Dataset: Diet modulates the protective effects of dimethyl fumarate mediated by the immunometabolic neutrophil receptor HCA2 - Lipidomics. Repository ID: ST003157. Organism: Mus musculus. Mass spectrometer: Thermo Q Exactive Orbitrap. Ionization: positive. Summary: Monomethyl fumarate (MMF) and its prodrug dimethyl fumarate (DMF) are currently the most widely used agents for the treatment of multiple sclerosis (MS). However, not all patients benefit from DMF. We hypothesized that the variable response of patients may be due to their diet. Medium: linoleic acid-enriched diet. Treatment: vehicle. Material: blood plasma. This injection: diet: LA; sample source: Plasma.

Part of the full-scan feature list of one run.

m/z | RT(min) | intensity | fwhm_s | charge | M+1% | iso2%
905.512 | 8.21 | 4.3e5 | 13 | - | - | -
623.503 | 8.26 | 4.1e6 | 19 | 1 | 46 | -
762.540 | 8.26 | 3.2e6 | 13 | - | - | -
839.554 | 8.26 | 2.1e6 | 13 | 1 | 51 | 24
794.512 | 8.26 | 1.9e6 | 13 | 1 | 45 | -
863.511 | 8.26 | 1.2e6 | 23 | 1 | 47 | -
846.522 | 8.32 | 7.0e6 | 13 | 1 | 42 | 13
1535.082 | 8.32 | 2.5e6 | 9 | 1 | 66 | -
750.564 | 8.32 | 2.3e6 | 16 | 1 | 47 | -
1501.104 | 8.32 | 1.8e6 | 12 | - | - | -
922.553 | 8.32 | 1.5e6 | 16 | 1 | 45 | -
801.580 | 8.32 | 1.4e6 | 47 | - | - | -
1524.097 | 8.32 | 1.0e6 | 29 | 1 | 59 | -
741.525 | 8.32 | 4.6e5 | 29 | - | - | -
766.573 | 8.36 | 8.3e6 | 16 | 1 | 51 | -
896.535 | 8.36 | 5.8e6 | 16 | 1 | 54 | -
792.549 | 8.36 | 3.4e6 | 9 | - | - | -
1526.114 | 8.36 | 1.6e6 | 12 | 1 | 92 | -
1550.111 | 8.41 | 6.2e6 | 13 | 1 | 95 | -
1610.108 | 8.41 | 5.5e6 | 30 | 1 | 103 | -
1231.832 | 8.41 | 4.6e6 | 14 | 2 | 116 | -
1624.119 | 8.41 | 4.1e6 | 14 | 1 | 55 | -
1180.839 | 8.41 | 3.8e6 | 14 | - | - | -
1574.112 | 8.41 | 2.9e6 | 24 | - | - | -
844.518 | 8.41 | 2.7e6 | 20 | 1 | 58 | -
2014.393 | 8.41 | 1.8e6 | 18 | - | - | -
850.596 | 8.41 | 1.2e6 | 27 | - | - | -
1583.119 | 8.48 | 7.0e6 | 14 | 1 | 105 | 101
1576.127 | 8.48 | 6.4e6 | 17 | 1 | 89 | 53
685.562 | 8.48 | 4.6e6 | 15 | - | - | -
1459.120 | 8.48 | 4.5e6 | 14 | 1 | 105 | -
1485.133 | 8.48 | 3.9e6 | 18 | - | - | -
1624.622 | 8.48 | 3.6e6 | 14 | - | - | -
1584.622 | 8.48 | 3.3e6 | 14 | 2 | 212 | -
807.673 | 8.48 | 3.3e6 | 18 | - | - | -
2391.674 | 8.48 | 2.6e6 | 15 | - | - | -
1936.900 | 8.48 | 2.6e6 | 15 | - | - | -
1976.910 | 8.48 | 2.3e6 | 15 | - | - | -
1623.111 | 8.48 | 2.3e6 | 18 | - | - | -
1220.838 | 8.48 | 2.2e6 | 24 | 2 | 84 | -
